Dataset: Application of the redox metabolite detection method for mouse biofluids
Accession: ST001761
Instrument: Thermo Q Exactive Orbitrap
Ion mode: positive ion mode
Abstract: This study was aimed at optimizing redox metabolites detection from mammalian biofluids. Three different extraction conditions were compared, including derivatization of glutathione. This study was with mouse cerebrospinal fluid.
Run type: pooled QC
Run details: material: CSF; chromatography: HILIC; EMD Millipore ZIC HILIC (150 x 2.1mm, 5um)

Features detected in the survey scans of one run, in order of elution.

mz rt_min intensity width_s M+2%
115.075 8.99 2.7e4 152 -
476.990 8.99 2.6e4 9 -
145.061 8.99 2.4e4 6 -
198.097 9.02 8.5e4 24 -
132.070 9.02 5.5e4 18 -
199.009 9.02 4.8e4 13 -
580.044 9.02 4.4e4 12 -
286.044 9.02 3.6e4 13 -
226.097 9.02 3.1e4 157 -
175.112 9.02 2.6e4 18 -
559.055 9.04 9.3e4 13 -
560.057 9.04 6.4e4 16 -
417.043 9.04 6.3e4 10 -
232.996 9.04 6.1e4 25 -
266.087 9.04 5.3e4 10 -
445.119 9.04 4.7e4 13 -
278.995 9.04 4.5e4 15 -
217.031 9.04 3.4e4 7 -
464.052 9.04 3.4e4 12 -
237.018 9.04 3.2e4 16 -
173.056 9.07 9.6e4 28 -
166.071 9.07 8.9e4 19 -
156.029 9.07 8.5e4 30 -
394.078 9.07 8.4e4 22 -
389.011 9.07 7.5e4 24 -
288.021 9.07 5.9e4 13 -
206.066 9.07 5.7e4 24 -
292.972 9.07 5.4e4 18 -
268.103 9.07 5.4e4 31 -
566.061 9.07 5.2e4 18 -
233.113 9.07 5.0e4 9 -
201.050 9.07 4.8e4 12 -
219.047 9.07 4.4e4 16 -
417.009 9.07 4.2e4 16 -
388.048 9.07 4.1e4 10 -
645.033 9.07 4.0e4 13 -
570.457 9.07 3.6e4 10 -
268.084 9.07 3.5e4 7 -
391.045 9.07 3.4e4 10 -
276.039 9.07 3.0e4 7 -
237.169 9.07 3.0e4 12 -
85.028 9.09 7.0e4 22 -
350.528 9.09 5.3e4 10 -
215.066 9.09 4.9e4 15 -
115.039 9.09 4.8e4 15 -
326.095 9.09 4.8e4 10 -
272.043 9.09 4.5e4 15 -
524.019 9.09 4.4e4 9 -
219.061 9.09 4.3e4 13 -
759.052 9.09 3.7e4 13 -
150.027 9.09 3.6e4 52 -
302.047 9.09 2.5e4 12 -
323.017 9.11 9.1e4 13 -
293.097 9.11 9.1e4 21 -
199.014 9.11 8.0e4 12 -
415.026 9.11 7.8e4 13 -
375.539 9.11 7.1e4 10 -
364.055 9.11 6.7e4 13 -
240.035 9.11 5.3e4 30 -
98.984 9.11 5.2e4 79 -
322.076 9.11 5.0e4 21 -
486.071 9.11 5.0e4 16 -
300.539 9.11 4.9e4 16 -
456.060 9.11 4.5e4 24 -
354.975 9.11 4.4e4 15 -
432.044 9.11 3.9e4 28 -
499.047 9.11 3.8e4 16 -
217.129 9.14 8.7e4 16 -
380.030 9.14 8.5e4 13 -
368.049 9.14 7.1e4 13 -
297.039 9.14 6.8e4 42 -
324.022 9.14 6.5e4 7 -
115.112 9.14 6.3e4 25 -
380.088 9.14 5.7e4 22 -
442.537 9.14 5.6e4 9 -
508.054 9.14 5.5e4 16 -
304.113 9.14 5.4e4 10 -
107.070 9.14 4.4e4 48 -
430.064 9.14 4.2e4 10 -
97.028 9.14 3.6e4 12 -
116.070 9.14 2.9e4 19 -
90.091 9.14 2.7e4 58 -
128.018 9.16 8.1e4 13 -
258.519 9.16 6.3e4 13 -
411.032 9.16 6.2e4 13 -
500.054 9.16 6.1e4 10 -
367.149 9.16 5.8e4 15 -
188.129 9.16 3.3e4 19 -
211.169 9.16 3.1e4 43 -
137.096 9.16 2.8e4 12 -
130.040 9.19 8.1e4 16 -
516.032 9.19 7.8e4 16 -
404.012 9.19 5.5e4 27 -
751.063 9.19 5.4e4 21 -
553.067 9.19 5.2e4 13 -
226.159 9.19 5.0e4 57 -
439.034 9.19 4.7e4 19 -
111.117 9.19 4.1e4 161 -
475.038 9.19 4.0e4 18 -
233.174 9.19 3.9e4 76 -
